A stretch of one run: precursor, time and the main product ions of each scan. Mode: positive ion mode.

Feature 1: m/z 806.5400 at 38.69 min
m/e: 806.5358 693.4876 259.0603 287.0555 303.0500 151.0391 513.0817 179.0705 395.0768 694.4934 515.0972 260.0667 241.1798 776.5272 561.1007 367.0807 273.0390 560.0906 301.0346 592.4418 789.1436 242.1835
Abundance: 100.00 12.22 5.76 1.96 1.66 1.65 1.59 1.55 1.47 1.45 1.43 1.39 1.31 1.22 1.19 1.06 0.67 0.66 0.66 0.65 0.65 0.64

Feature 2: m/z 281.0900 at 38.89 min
m/e: 258.0786 149.0233 150.0267 240.0679 57.0707 151.0272 58.0741 259.0818 113.9639 235.0625 257.0814 263.1277
Abundance: 100.00 58.40 57.18 35.99 11.43 5.47 4.47 3.80 3.40 2.97 2.37 2.12

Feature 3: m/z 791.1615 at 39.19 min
m/e: 287.0549 259.0601 531.0919 755.1379 299.0547 545.1079 532.0996 271.0599 288.0571 531.2582 533.1068 151.0389 773.1487 260.0647 515.0977 378.0732 395.0763 517.1124 273.0391 499.0652 324.0994 393.0592
Abundance: 100.00 18.53 13.01 7.76 6.92 4.84 4.71 4.68 4.14 3.98 3.54 3.39 3.27 3.24 3.14 2.82 2.77 2.75 2.75 2.68 2.58 2.50

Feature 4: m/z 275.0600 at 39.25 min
m/e: 257.0808 229.0496 247.0602 215.1796 258.0843 257.1897
Abundance: 100.00 16.52 7.10 5.46 4.62 2.93

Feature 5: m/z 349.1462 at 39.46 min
m/e: 349.1461 331.1354 329.1200 299.0913 278.0223 167.0703 193.0497 201.0210 283.1147 303.1015 271.0966 330.1273 347.1301 165.0549 252.0446 149.0233 267.0667 301.1802 330.0421 113.0601 331.1900 137.0598
Abundance: 100.00 78.52 7.81 6.99 5.83 5.54 5.45 4.75 4.33 4.21 4.14 3.66 3.47 3.46 3.19 2.85 2.82 2.74 2.71 2.71 2.54 2.53

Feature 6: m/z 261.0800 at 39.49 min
m/e: 243.0651 215.0702 242.1984 233.1536 177.0910 176.1515 233.0809 108.0573 109.0651 105.0702 244.0685 162.1357 123.0443 246.0521 216.1827 187.0755 106.0736 161.1325 151.0390 125.0598 172.1201 175.1481
Abundance: 100.00 22.07 21.40 11.64 8.92 7.21 6.82 6.25 5.51 4.82 4.61 4.34 3.91 3.66 3.58 3.32 3.19 3.15 3.02 2.78 2.55 2.53

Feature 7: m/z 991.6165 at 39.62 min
m/e: 349.1457 348.1365 367.1564 331.1351 350.1491 330.1266
Abundance: 100.00 20.46 11.77 8.98 7.26 4.63

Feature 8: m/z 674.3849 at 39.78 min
m/e: 344.1438 345.1514 326.1333 327.1411 443.1891 638.3633 342.1284 620.3525 241.1800 278.0968 89.0604 362.1541 242.1831 266.0606 286.2100 285.2064 133.0862 636.3474
Abundance: 100.00 24.96 19.56 15.41 10.75 9.95 8.93 7.88 7.46 5.94 5.43 5.10 4.59 4.59 4.04 3.90 3.42 2.31

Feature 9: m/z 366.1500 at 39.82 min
m/e: 349.1459 331.1354 232.0909 330.1249 348.1381 188.9845 347.1504 328.1119 252.0443 165.9712 329.1399 348.1528 230.0753 179.9869 170.0026 143.9868 151.9919 183.9819 189.9924 200.0132 228.0595 216.0080
Abundance: 100.00 54.74 37.08 33.72 26.17 25.22 21.95 20.25 16.43 11.69 11.05 10.86 10.68 10.07 9.84 8.20 8.12 7.73 7.60 7.52 7.12 6.87

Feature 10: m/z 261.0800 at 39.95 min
m/e: 243.0650 242.1983 215.0702 176.1514 233.0808 162.1357 105.0702 106.0735 216.1826 108.0572 244.0685 172.1201 175.1482 109.0651 123.0442 161.1324 232.0685 243.2009 246.0521 125.0599 149.0233 200.1514
Abundance: 100.00 34.10 23.41 10.38 8.40 7.98 6.87 6.18 6.07 5.55 5.12 4.72 4.57 4.43 4.28 4.17 3.63 3.61 3.26 3.23 3.06 2.84

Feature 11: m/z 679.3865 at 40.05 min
m/e: 349.1457 331.1352 348.1362 350.1491 367.1565 330.1265
Abundance: 100.00 16.60 10.14 9.22 3.83 3.78

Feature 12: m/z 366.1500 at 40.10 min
m/e: 349.1458 331.1353 232.0909 330.1253 348.1381 188.9845 328.1119 347.1504 88.0763 252.0443 179.9867 329.1398 165.9713 230.0754 183.9817 348.1533 200.0132 228.0596 277.0861 170.0025 206.9950 143.9868
Abundance: 100.00 55.22 36.38 32.20 26.54 24.72 20.00 19.41 18.18 15.48 13.54 11.85 10.14 10.03 9.83 8.77 8.59 8.10 7.60 7.51 7.50 7.40

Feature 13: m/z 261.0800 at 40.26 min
m/e: 243.0651 215.0702 242.1984 233.0808 108.0573 123.0443 109.0651 244.0686 176.1514 246.0520 232.0682 187.0753 149.0234 105.0703 151.0389 162.1358 125.0600 197.0596 106.0736 109.0286 216.1827
Abundance: 100.00 21.64 12.07 8.61 6.30 4.42 4.41 3.57 3.39 3.15 3.08 3.05 2.99 2.89 2.75 2.62 2.56 2.46 2.19 2.18 2.11

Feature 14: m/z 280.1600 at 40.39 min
m/e: 149.0233 150.0266 57.0707 167.0339 258.0787
Abundance: 100.00 11.87 11.79 2.89 2.51

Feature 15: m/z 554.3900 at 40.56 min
m/e: 255.1954 259.0601 463.1388 101.0714 226.0823 260.0635 133.0861 341.2432 89.0603 215.0703 325.1071 115.0506 197.1284 226.2166 84.0451 289.0835 491.1339 299.0913 256.1989 87.0559 295.0969 464.1416
Abundance: 100.00 35.55 17.16 13.92 7.05 6.40 6.18 5.31 4.97 4.63 4.14 4.10 3.96 3.69 3.61 3.58 3.56 3.46 3.39 3.38 3.07 3.00

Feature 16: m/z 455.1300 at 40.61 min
m/e: 373.0004 315.0861 257.0807 299.0915 255.1015 287.0912 271.0963 191.0338 178.0624 393.1328 269.0807 437.1235 179.0707 241.0859 409.1284 455.1335 151.0753 259.0965 413.2660 374.0036 427.1388 273.0757
Abundance: 100.00 52.54 46.36 24.95 24.63 20.94 19.68 17.82 15.64 14.61 13.81 13.21 13.15 12.95 12.66 10.76 9.31 9.12 8.88 8.82 8.28 8.12

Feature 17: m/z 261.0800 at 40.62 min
m/e: 261.0760 243.0652 215.0703 233.0810 242.1985 108.0574 123.0443 109.0652 149.0234 232.0684 244.0685 187.0755 246.0523 125.0600 151.0392 176.1515 109.0288 194.0110 197.0596 105.0703 143.1067 107.0495
Abundance: 100.00 85.74 19.58 8.55 7.98 5.18 4.79 4.13 3.52 3.40 3.27 2.66 2.55 2.35 2.26 2.20 2.12 2.11 2.06 1.93 1.92 1.91

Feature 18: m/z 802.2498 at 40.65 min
m/e: 259.0600 273.0756 267.1014 249.0909 260.0634 221.0961 205.1011 114.1281
Abundance: 100.00 23.58 23.24 14.37 4.52 3.91 3.36 2.48

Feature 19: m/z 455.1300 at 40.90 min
m/e: 373.0003 315.0860 257.0807 299.0912 287.0913 255.1014 271.0962 191.0338 437.1228 269.0807 393.1329 241.0858 409.1280 455.1335 178.0625 179.0708 347.0207 259.0962 151.0389 254.0938 413.2658 427.1389
Abundance: 100.00 65.33 53.03 29.20 29.13 28.12 21.28 19.95 18.71 18.19 17.46 14.76 13.55 13.32 12.21 12.04 9.66 9.58 9.57 9.18 8.83 8.77

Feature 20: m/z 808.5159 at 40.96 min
m/e: 808.5151 287.0549 259.0601 273.0396 531.0942 545.1086 151.0391 790.5059 499.1029 517.1130 515.0981 764.4902 395.0755 179.0701 513.0829 289.0710 487.1031 273.0756 607.3064 275.0550 271.0601 393.0604
Abundance: 100.00 11.85 6.92 3.12 2.73 2.35 2.10 2.07 1.97 1.96 1.95 1.56 1.47 1.36 1.34 0.76 0.76 0.74 0.72 0.71 0.70 0.69

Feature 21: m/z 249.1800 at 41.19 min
m/e: 161.0960 205.1011 203.0854 221.0960 193.1012 176.1196 118.0779 105.0338 150.0675 115.0545 160.1246 190.0777 204.0941 143.0491 133.1012 91.0547 189.1638 162.0993 135.1168 206.1045 193.1218 231.0804
Abundance: 100.00 30.54 25.34 25.20 22.17 19.26 15.53 13.59 12.68 11.67 10.70 6.05 5.40 4.53 4.29 3.20 2.94 2.76 2.59 2.36 2.27 2.08

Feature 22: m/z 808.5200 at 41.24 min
m/e: 808.5151 545.1079 287.0551 259.0599 546.1105 299.0562 273.0757 790.5049 531.0915 515.0965 393.0604 289.0709 499.1037 395.0762 517.1128 487.1016 733.0505 630.1951 151.0390 288.0582 764.4888 533.1100
Abundance: 100.00 32.91 14.17 7.35 6.24 3.58 2.53 2.41 2.39 2.23 2.00 1.98 1.97 1.94 1.74 1.69 1.69 1.55 1.53 1.53 1.49 1.45

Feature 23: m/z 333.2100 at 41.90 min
m/e: 333.2058 287.2005 315.1955 123.1171 165.0911 273.1850 163.0754 149.0598 297.1850 316.1986 269.1899 121.0651 288.2040 289.2159 109.1014 309.9006 253.8806 191.0704 271.1690 286.8798 227.1066 177.0913
Abundance: 100.00 32.64 31.47 9.03 8.06 6.76 4.10 2.57 2.44 2.09 1.99 1.85 1.72 1.32 1.25 1.23 1.14 1.13 1.05 1.02 0.98 0.93

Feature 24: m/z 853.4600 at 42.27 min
m/e: 482.2058 761.4136 341.0905 780.4318 438.1929 762.4195 779.4244 511.2090 370.0933 481.1982 579.2211 523.2078 551.2269 749.4128 552.2348 809.4348 534.2236 791.4251 707.3782 463.1870 464.1959 340.0805
Abundance: 100.00 62.11 48.83 40.72 38.45 37.92 34.79 33.20 24.99 24.91 23.72 16.33 16.27 16.05 15.15 13.98 13.54 12.39 11.70 10.85 9.91 9.69

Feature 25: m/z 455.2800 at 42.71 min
m/e: 229.0859 455.2765 315.0861 257.0807 299.0913 287.0913 203.1066 178.0625 437.1230 255.1015 271.0963 179.0704 269.0807 241.0859 277.0706 316.0930 259.0964 409.1282 289.1069 317.1017 230.0893 247.0964
Abundance: 100.00 59.13 32.13 31.25 24.50 17.48 16.05 15.06 14.88 14.51 14.47 10.60 9.44 8.83 8.80 8.64 8.56 8.25 7.29 6.72 6.70 6.56

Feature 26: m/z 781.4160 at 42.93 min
m/e: 536.1804 719.3785 737.3889 439.1640 510.2008 493.2838 298.0483 494.2664 508.1846 736.3847 184.0734 718.3723 518.1688 720.3846 701.3669 302.1162 537.1849 490.1771 335.2193 511.2954 114.1281 282.0901
Abundance: 100.00 69.78 58.06 45.51 22.09 18.62 15.77 11.27 10.89 9.75 9.49 9.39 8.76 8.38 6.94 6.66 6.30 6.19 5.92 5.88 5.57 4.93

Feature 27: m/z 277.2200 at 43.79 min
m/e: 157.0495 277.2161 259.0601 124.0521 125.0599 123.0443 203.0914 158.0529 133.0497 217.1951 129.0184 95.0496 207.1380 259.2057 231.0652 155.0339 185.0446
Abundance: 100.00 15.82 10.82 9.27 5.78 5.73 3.84 3.59 3.38 2.71 2.66 2.63 2.38 2.37 2.21 2.03 2.02

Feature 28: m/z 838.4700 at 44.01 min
m/e: 496.2218 355.1064 776.4362 593.2386 794.4465 793.4399 497.2252 452.2079 495.2163 567.2587 775.4304 758.4269 575.2275 565.2437 478.2123 707.3790 451.1999 566.2490 825.4283 506.1710 364.1863 423.1685
Abundance: 100.00 58.50 45.58 35.21 33.35 19.42 17.58 13.37 11.40 11.35 11.22 11.18 10.08 9.26 8.01 7.76 6.87 6.85 6.54 6.39 5.54 5.27

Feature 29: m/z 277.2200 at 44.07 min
m/e: 157.0496 259.0601 124.0521 125.0599 277.2162 123.0443 95.0496 231.0653 158.0529 155.0340 133.0497 203.0914 129.0184 151.0390 167.0340
Abundance: 100.00 21.15 17.52 11.11 10.96 10.69 4.56 4.18 3.93 3.70 3.56 3.51 2.69 2.61 2.04

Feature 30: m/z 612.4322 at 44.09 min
m/e: 313.2373 269.2112 89.0603 133.0861 357.2635 401.2899 445.3164 314.2406 577.3951 177.1123 357.0675 327.2010 355.0691 72.0815 489.3426
Abundance: 100.00 36.01 15.58 15.19 13.93 12.38 5.56 5.26 4.41 4.11 3.99 2.69 2.46 2.36 2.33

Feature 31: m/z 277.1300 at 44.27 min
m/e: 157.0496 259.0601 124.0521 123.0443 125.0599 95.0497 231.0652 155.0340 151.0390 203.0704 167.0340 139.0390 260.0635 217.1951 254.0634 203.0914 259.2058 97.0289 207.1381 133.0497 67.0550 241.1951
Abundance: 100.00 81.49 66.65 43.51 41.19 18.42 15.94 14.14 10.47 7.39 6.87 6.80 5.32 4.45 3.99 3.97 3.76 3.59 3.51 3.44 3.34 2.99

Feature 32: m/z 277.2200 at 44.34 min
m/e: 259.0601 157.0496 124.0521 123.0443 125.0598 95.0496 277.2162 231.0652 155.0339 151.0390 260.0635 203.0703 167.0340 139.0390 97.0289 254.0635 217.1952 158.0529 203.0913 67.0550 111.0443 249.0758
Abundance: 100.00 89.65 84.42 56.15 52.34 22.09 21.13 18.76 18.21 12.04 9.64 9.39 8.47 8.36 4.50 3.64 3.60 3.54 3.45 3.38 3.07 2.97

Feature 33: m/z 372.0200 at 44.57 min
m/e: 321.0055 293.0105 302.9949 196.9896 349.0001 147.0652 229.9872 211.9767 129.0548 215.0001 347.9923 330.9897 219.0103 339.0162 249.9798 212.9851 322.0087 111.0444 305.0106 238.0161 91.0579 303.9991
Abundance: 100.00 75.68 59.28 39.18 19.47 17.74 16.99 16.64 15.32 12.32 11.23 9.03 8.53 6.93 6.84 6.79 6.65 6.49 6.02 5.59 5.55 4.23

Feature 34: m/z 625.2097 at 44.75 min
m/e: 349.1460 331.1354 299.2581 455.1881 350.0081 329.1197 348.1506 350.1494 330.0430 332.1387 349.0004 331.9979 277.2161 201.0210 330.1409 347.9922 304.0030 155.0104 255.0316 351.0115 347.1309
Abundance: 100.00 90.72 32.18 25.10 7.18 6.84 6.23 5.47 5.36 5.22 4.84 4.68 4.44 4.42 3.78 3.71 3.68 2.57 2.44 2.35 2.10

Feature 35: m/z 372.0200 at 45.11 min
m/e: 321.0055 293.0106 302.9949 196.9896 147.0652 211.9767 129.0548 229.9872 349.0001 347.9923 215.0001 330.9897 219.0102 91.0579 111.0444 339.0165 305.0105 249.9797 212.9850 238.0160 322.0087 285.0097
Abundance: 100.00 72.12 61.52 37.67 23.86 19.48 19.30 19.02 19.02 13.54 12.37 8.97 8.61 8.12 7.31 7.21 6.77 6.75 6.73 5.95 5.56 5.55

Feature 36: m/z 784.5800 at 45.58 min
m/e: 184.0734 310.1760 328.1866 86.0970 440.3479 299.2329 439.3643 282.1813 215.1027 300.1917 298.2490 197.0921 202.2165 316.2594 114.1281 767.5289 256.1656 469.3023 184.2061 187.1441 766.5449 311.1796
Abundance: 100.00 39.67 36.69 31.76 19.97 16.93 12.60 11.11 11.02 10.01 8.28 6.73 5.78 5.33 4.99 4.40 4.06 3.73 2.29 2.21 2.13 2.04

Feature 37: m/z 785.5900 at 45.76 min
m/e: 184.0734 310.1761 328.1867 86.0971 299.2331 440.3463 282.1812 215.1028 439.3644 300.1918 298.2490 311.1795 197.0921 329.1899 441.3514 185.0769 114.1281 202.2166 316.2596 256.1656 300.2364 469.3022
Abundance: 100.00 28.30 26.17 24.74 13.72 11.84 9.53 8.83 8.31 7.81 6.31 5.89 5.87 5.62 5.56 4.97 4.74 4.73 4.44 3.40 2.55 2.34

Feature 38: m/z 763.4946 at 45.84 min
m/e: 763.4934 184.0734 185.0768 719.4650 89.0604 133.0859 562.2860 186.0778 167.0702 114.1280 259.0601 179.0702 85.1019 592.4400 86.0970 642.1992 217.2593 745.4810 198.0225 594.1574 647.3047 177.1124
Abundance: 100.00 19.49 6.39 3.94 2.27 1.94 1.87 1.12 0.89 0.84 0.78 0.77 0.76 0.76 0.68 0.64 0.58 0.56 0.56 0.54 0.53 0.53

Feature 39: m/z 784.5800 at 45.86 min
m/e: 184.0735 310.1761 328.1867 86.0971 440.3479 299.2331 282.1813 439.3645 215.1028 300.1919 197.0922 298.2491 316.2595 767.5288 202.2166 114.1281 469.3024 256.1656
Abundance: 100.00 32.74 31.01 24.96 15.72 14.66 10.73 10.64 9.14 8.96 6.05 5.92 4.87 4.77 4.62 4.15 3.49 3.46

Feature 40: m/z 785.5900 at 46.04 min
m/e: 184.0734 310.1760 86.0970 328.1865 299.2330 440.3462 215.1027 439.3642 282.1812 185.0768 300.1918 298.2489 311.1794 329.1901 197.0921 441.3509 202.2166 316.2596 114.1280 256.1654 300.2366
Abundance: 100.00 20.26 19.40 17.42 9.29 8.17 6.56 6.16 6.08 5.24 5.24 4.13 3.99 3.99 3.74 3.19 2.98 2.88 2.85 2.36 2.01

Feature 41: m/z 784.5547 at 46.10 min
m/e: 184.0734 310.1761 328.1866 86.0971 440.3477 299.2329 439.3644 215.1028 282.1812 300.1918 298.2489 197.0921 316.2596 202.2167 256.1655 114.1281 767.5289 469.3022
Abundance: 100.00 21.04 20.72 18.46 11.32 9.67 7.34 6.31 6.31 6.08 4.56 3.57 3.46 2.87 2.64 2.61 2.51 2.35

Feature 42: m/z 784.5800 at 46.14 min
m/e: 184.0734 310.1761 328.1866 86.0970 440.3479 299.2331 439.3643 282.1812 215.1027 300.1919 298.2490 197.0921 316.2595 114.1281 202.2166 767.5289 256.1656 469.3020
Abundance: 100.00 23.22 20.62 18.25 11.46 9.63 7.05 7.03 6.77 5.15 4.93 3.62 3.35 3.31 3.13 2.94 2.65 2.33

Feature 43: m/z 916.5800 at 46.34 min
m/e: 442.1970 414.2021 347.1236 329.1130 319.1286 299.2328 440.3476 460.2074 298.2488 439.3639 303.0974 388.1862 432.2125 114.1281 899.5487 386.2076 346.1391 202.2165 601.3225 316.2592 218.0814 184.2059
Abundance: 100.00 79.98 71.00 54.74 35.89 34.11 30.49 28.08 22.61 17.72 14.64 13.20 12.99 11.33 9.17 9.01 7.22 6.73 6.50 6.49 6.42 5.52

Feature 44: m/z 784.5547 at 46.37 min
m/e: 184.0735 310.1761 328.1867 86.0971 440.3481 299.2331 439.3645 282.1814 215.1028 300.1919 298.2492 197.0921 316.2596 202.2166 767.5282 114.1281 256.1655
Abundance: 100.00 19.31 17.49 16.86 9.80 8.69 6.39 6.03 5.27 4.98 3.46 3.42 2.79 2.62 2.50 2.46 2.21

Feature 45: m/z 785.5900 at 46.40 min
m/e: 184.0733 86.0970 310.1760 328.1866 299.2330 440.3459 185.0768 282.1812 439.3642 215.1027 300.1919 298.2488 114.1281 311.1794 329.1899 441.3512 202.2166 316.2594 197.0920
Abundance: 100.00 13.83 13.66 12.21 7.42 6.09 5.92 4.70 4.43 4.17 3.67 3.22 2.91 2.90 2.88 2.64 2.29 2.22 2.19

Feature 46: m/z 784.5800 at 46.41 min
m/e: 184.0734 310.1760 328.1866 86.0970 440.3478 299.2329 439.3642 282.1812 215.1027 300.1919 298.2488 197.0920 316.2594 114.1281 202.2166 767.5283 256.1656
Abundance: 100.00 17.98 16.42 16.39 8.78 6.99 5.76 5.75 4.80 4.19 3.38 3.13 2.56 2.35 2.34 2.32 2.27

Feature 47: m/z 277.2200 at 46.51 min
m/e: 157.0495 277.2161 259.0601 124.0521 123.0443 123.1171 125.0599 217.1951 259.2057 207.1380 241.1950 81.0705 121.1015 149.1326 203.0914 158.0529 95.0496 133.0497 67.0550 93.0704 109.1015 193.1225
Abundance: 100.00 36.87 13.04 11.63 7.35 6.90 6.61 6.52 6.46 6.33 4.61 4.23 3.97 3.78 3.77 3.68 3.42 3.38 3.27 3.20 3.04 2.97

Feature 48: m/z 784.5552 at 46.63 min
m/e: 184.0734 310.1761 328.1867 86.0971 440.3480 299.2331 439.3643 282.1812 215.1028 300.1918 298.2489
Abundance: 100.00 12.06 11.80 11.48 6.39 5.51 4.24 3.70 3.43 3.04 2.62

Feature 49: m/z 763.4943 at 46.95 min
m/e: 763.4938 184.0735 486.1305 185.0768 186.0777 562.2854 719.4677 487.1344 133.0862 89.0603 179.0706 575.5024 592.4438 114.1282 745.4812 259.0601 465.2686 554.3408 498.9516 355.1067 666.7958
Abundance: 100.00 24.69 6.32 5.16 4.71 2.27 2.25 2.22 2.17 1.76 1.57 1.36 1.28 0.78 0.78 0.71 0.70 0.56 0.52 0.51 0.50

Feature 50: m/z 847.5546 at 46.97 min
m/e: 260.0917 373.1758 299.2329 440.3479 278.1024 250.1073 391.1865 298.2488 439.3643 234.0761 830.5287 114.1280 316.2601 347.1599 202.2167 829.5438 374.1789 184.2060 532.3029 256.1655 89.0603 261.0954
Abundance: 100.00 87.50 25.61 25.02 23.56 21.64 18.25 13.67 12.32 8.26 8.25 7.04 5.82 5.59 5.29 4.99 3.49 3.07 3.03 2.98 2.91 2.81

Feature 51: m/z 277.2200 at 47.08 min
m/e: 157.0495 277.2161 259.0601 124.0521 125.0599 123.0443 123.1171 217.1951 207.1380 259.2057 158.0529 203.0914 133.0496 241.1950 81.0705 121.1015 129.0184 149.1326 67.0550 95.0496 193.1224 109.1015
Abundance: 100.00 24.76 10.08 8.37 4.97 4.84 4.46 4.39 4.36 4.14 3.84 3.59 3.52 3.25 3.04 2.74 2.73 2.51 2.42 2.12 2.10 2.09

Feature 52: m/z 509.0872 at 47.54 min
m/e: 509.0868 297.2424 298.2459 259.0602 72.0451 89.0602 269.2111 133.0860 72.0815 247.1441 120.0810 341.2687 86.0970 263.1389 219.1128 311.1389 313.2374
Abundance: 100.00 58.69 10.77 5.08 4.33 2.62 2.54 2.39 1.87 1.83 1.81 1.50 1.50 1.49 1.43 1.29 1.18

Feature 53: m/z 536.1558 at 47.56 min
m/e: 259.0601 261.0757 299.0617 307.2631 519.1288 379.0813 363.0862 297.2425 243.0652 415.0365 247.1441 167.0555 275.0551 260.0662 231.0652 219.1492 359.0284 72.0816 289.0707 281.0508 351.0862 149.0451
Abundance: 100.00 68.99 49.78 42.87 33.28 29.08 19.21 15.62 14.22 12.35 12.13 11.34 8.10 7.08 7.06 7.05 5.21 4.64 4.62 4.59 4.42 4.40

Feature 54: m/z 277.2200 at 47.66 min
m/e: 157.0496 277.2162 259.0602 124.0521 123.0443 125.0599 203.0915 158.0529 133.0497 217.1952 259.2057 95.0497 207.1381 123.1171 129.0184 231.0653 81.0705 241.1951 155.0340
Abundance: 100.00 17.16 12.42 10.54 6.36 6.30 3.74 3.69 3.46 2.92 2.85 2.79 2.78 2.75 2.68 2.41 2.20 2.07 2.01

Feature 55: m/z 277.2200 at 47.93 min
m/e: 157.0495 277.2162 259.0601 124.0521 123.0443 125.0599 158.0529 133.0497 203.0914 95.0496 129.0184 231.0652 259.2057 217.1952 155.0340 123.1171 207.1380 185.0446
Abundance: 100.00 13.85 12.34 10.77 6.73 6.40 3.77 3.60 3.45 3.14 2.56 2.49 2.36 2.31 2.31 2.29 2.28 2.09

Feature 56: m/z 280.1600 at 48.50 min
m/e: 149.0233 57.0707 150.0266 95.0860 81.0705 167.0339 109.1015 67.0550
Abundance: 100.00 11.18 11.10 4.19 4.08 2.70 2.49 2.08

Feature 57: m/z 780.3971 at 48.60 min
m/e: 364.1544 418.1650 184.0735 211.1079 565.2330 365.1581 407.1963 338.1751 146.9818 597.4855 537.2384 247.1442 198.1280 437.2667 751.5341 294.1810 681.3297 380.1854 86.0971 534.2589 519.2281 299.2330
Abundance: 100.00 35.03 20.06 18.60 12.04 8.07 7.56 7.09 7.08 6.82 6.49 6.46 5.15 4.74 4.61 4.47 4.46 4.43 3.75 3.74 3.63 3.51

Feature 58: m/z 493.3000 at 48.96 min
m/e: 423.1659 424.1719 436.1736 450.1891 394.1266 367.1040 189.0910 368.1104 408.1786 381.1194 437.1770 380.1115 340.1161 382.1261 422.1621 393.1208 425.1763 451.1922 475.2843 247.1328 151.0754 307.2630
Abundance: 100.00 71.53 62.50 38.09 36.62 30.25 27.44 26.44 20.87 20.68 20.40 18.88 18.55 18.40 16.39 15.67 14.55 13.72 12.70 12.62 12.31 11.57

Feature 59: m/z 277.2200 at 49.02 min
m/e: 157.0495 277.2159 235.1691 259.0600 124.0520 133.0496 203.0913 158.0528 129.0184 125.0598 123.0442
Abundance: 100.00 13.57 8.84 3.92 3.56 3.55 3.50 3.42 2.50 2.18 2.15

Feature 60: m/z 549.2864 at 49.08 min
m/e: 59.0612 531.0923 311.2580 532.0960 89.0603 287.0548 378.0734 133.0860 422.1624
Abundance: 100.00 16.55 10.36 3.60 3.54 3.33 2.81 2.80 2.40

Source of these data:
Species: Aspergillus nidulans
Instrument: Q Exactive
Preparation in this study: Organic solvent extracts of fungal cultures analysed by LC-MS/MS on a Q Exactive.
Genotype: rpdA knockdown
Strain: FGSC A4
Extract: organic solvent extract
Dataset: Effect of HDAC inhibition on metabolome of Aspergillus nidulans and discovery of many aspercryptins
